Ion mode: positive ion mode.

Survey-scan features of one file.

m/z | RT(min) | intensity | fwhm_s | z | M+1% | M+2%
133.100 | 5.36 | 2.2e1 | 4 | - | - | -
845.218 | 5.36 | 2.1e1 | 4 | - | - | -
137.092 | 5.36 | 1.1e1 | 4 | - | - | -
111.520 | 5.36 | 1.0e1 | 2 | - | - | -
114.968 | 5.38 | 1.0e1 | 4 | - | - | -
111.988 | 5.40 | 2.1e1 | 4 | - | - | -
186.959 | 5.41 | 4.7e1 | 8 | - | - | -
520.234 | 5.41 | 1.6e1 | 6 | - | - | -
145.931 | 5.42 | 2.2e1 | 6 | - | - | -
112.959 | 5.42 | 1.9e1 | 8 | - | - | -
128.952 | 5.43 | 7.0e1 | 20 | - | - | -
171.990 | 5.45 | 1.6e1 | 5 | - | - | -
114.972 | 5.45 | 1.2e1 | 2 | - | - | -
115.963 | 5.46 | 1.5e1 | 4 | - | - | -
186.960 | 5.49 | 4.4e1 | 4 | - | - | -
741.183 | 5.49 | 1.5e1 | 4 | - | - | -
114.968 | 5.49 | 1.1e1 | 3 | - | - | -
159.964 | 5.50 | 1.7e1 | 5 | - | - | -
241.887 | 5.50 | 1.1e1 | 4 | - | - | -
745.189 | 5.50 | 5.2e1 | 3 | - | - | -
145.928 | 5.50 | 1.6e1 | 4 | - | - | -
741.216 | 5.52 | 1.4e1 | 4 | - | - | -
691.199 | 5.53 | 3.3e1 | 5 | - | - | -
154.990 | 5.53 | 2.0e1 | 7 | - | - | -
720.234 | 5.54 | 3.6e1 | 4 | - | - | -
754.252 | 5.55 | 2.7e1 | 3 | - | - | -
714.194 | 5.55 | 1.2e1 | 5 | - | - | -
759.197 | 5.56 | 2.1e1 | 4 | - | - | -
671.182 | 5.56 | 1.4e1 | 4 | - | - | -
711.187 | 5.56 | 1.2e1 | 3 | - | - | -
141.958 | 5.59 | 5.8e1 | 20 | - | - | -
801.222 | 5.59 | 2.5e1 | 4 | - | - | -
159.968 | 5.60 | 1.2e1 | 5 | - | - | -
115.960 | 5.61 | 1.5e1 | 6 | - | - | -
493.133 | 5.63 | 1.8e1 | 4 | - | - | -
719.212 | 5.64 | 4.0e1 | 4 | - | - | -
115.966 | 5.66 | 2.1e1 | 7 | - | - | -
111.983 | 5.68 | 2.7e1 | 20 | - | - | -
110.016 | 5.69 | 2.0e1 | 17 | - | - | -
114.970 | 5.69 | 1.7e1 | 3 | - | - | -
567.169 | 5.70 | 3.0e1 | 3 | - | - | -
111.518 | 5.70 | 1.3e1 | 3 | - | - | -
186.958 | 5.72 | 4.8e1 | 16 | - | - | -
171.995 | 5.72 | 1.3e1 | 5 | - | - | -
128.951 | 5.74 | 6.5e1 | 17 | - | - | -
771.220 | 5.74 | 3.1e1 | 6 | - | - | -
154.990 | 5.74 | 1.8e1 | 3 | - | - | -
773.248 | 5.74 | 1.2e1 | 6 | - | - | -
114.969 | 5.75 | 1.2e1 | 3 | - | - | -
117.934 | 5.76 | 1.1e1 | 7 | - | - | -
141.959 | 5.77 | 4.9e1 | 8 | - | - | -
213.152 | 5.77 | 2.4e1 | 4 | - | - | -
112.955 | 5.78 | 1.9e1 | 7 | - | - | -
330.071 | 5.79 | 2.2e1 | 5 | - | - | -
114.973 | 5.80 | 1.4e1 | 7 | - | - | -
154.986 | 5.80 | 1.4e1 | 4 | - | - | -
182.986 | 5.80 | 9.1e0 | 3 | - | - | -
413.038 | 5.81 | 3.2e1 | 3 | - | - | -
580.127 | 5.83 | 1.7e1 | 7 | - | - | -
100.509 | 5.83 | 2.0e1 | 31 | - | - | -
558.166 | 5.85 | 1.6e1 | 5 | - | - | -
112.016 | 5.86 | 3.2e1 | 31 | - | - | -
149.952 | 5.86 | 1.1e1 | 4 | - | - | -
171.994 | 5.88 | 1.5e1 | 7 | - | - | -
236.168 | 5.88 | 1.2e1 | 8 | - | - | -
329.978 | 5.89 | 1.1e1 | 5 | - | - | -
139.038 | 5.90 | 2.7e1 | 3 | - | - | -
241.884 | 5.90 | 1.2e1 | 4 | - | - | -
154.990 | 5.91 | 1.7e1 | 5 | - | - | -
117.936 | 5.93 | 1.0e1 | 4 | - | - | -
358.145 | 5.94 | 2.7e1 | 4 | - | - | -
341.129 | 5.94 | 1.6e1 | 4 | - | - | -
745.208 | 5.94 | 1.0e1 | 4 | - | - | -
112.959 | 5.96 | 2.0e1 | 11 | - | - | -
169.975 | 6.00 | 1.9e1 | 4 | - | - | -
211.133 | 6.00 | 2.8e1 | 4 | - | - | -
114.077 | 6.00 | 1.2e1 | 5 | - | - | -
176.974 | 6.00 | 9.1e0 | 3 | - | - | -
211.128 | 6.01 | 2.0e1 | 4 | - | - | -
258.887 | 6.01 | 1.3e1 | 8 | - | - | -
236.934 | 6.03 | 9.3e0 | 4 | - | - | -
282.059 | 6.04 | 1.0e1 | 5 | - | - | -
700.214 | 6.05 | 1.3e1 | 5 | - | - | -
776.195 | 6.05 | 1.1e1 | 4 | - | - | -
659.199 | 6.09 | 3.1e1 | 5 | - | - | -
158.003 | 6.11 | 1.6e1 | 4 | - | - | -
111.983 | 6.11 | 2.4e1 | 22 | - | - | -
115.965 | 6.12 | 2.5e1 | 16 | - | - | -
258.889 | 6.12 | 1.0e1 | 10 | - | - | -
130.968 | 6.13 | 7.1e1 | 6 | - | - | -
184.987 | 6.13 | 1.1e1 | 3 | - | - | -
690.204 | 6.14 | 3.3e1 | 4 | - | - | -
156.967 | 6.14 | 1.6e1 | 7 | - | - | -
112.016 | 6.15 | 3.4e1 | 12 | - | - | -
111.521 | 6.15 | 1.1e1 | 5 | - | - | -
100.509 | 6.16 | 1.5e1 | 15 | - | - | -
114.968 | 6.19 | 1.2e1 | 8 | - | - | -
111.517 | 6.19 | 1.1e1 | 5 | - | - | -
186.957 | 6.21 | 5.7e1 | 23 | - | - | -
141.960 | 6.21 | 5.7e1 | 30 | - | - | -
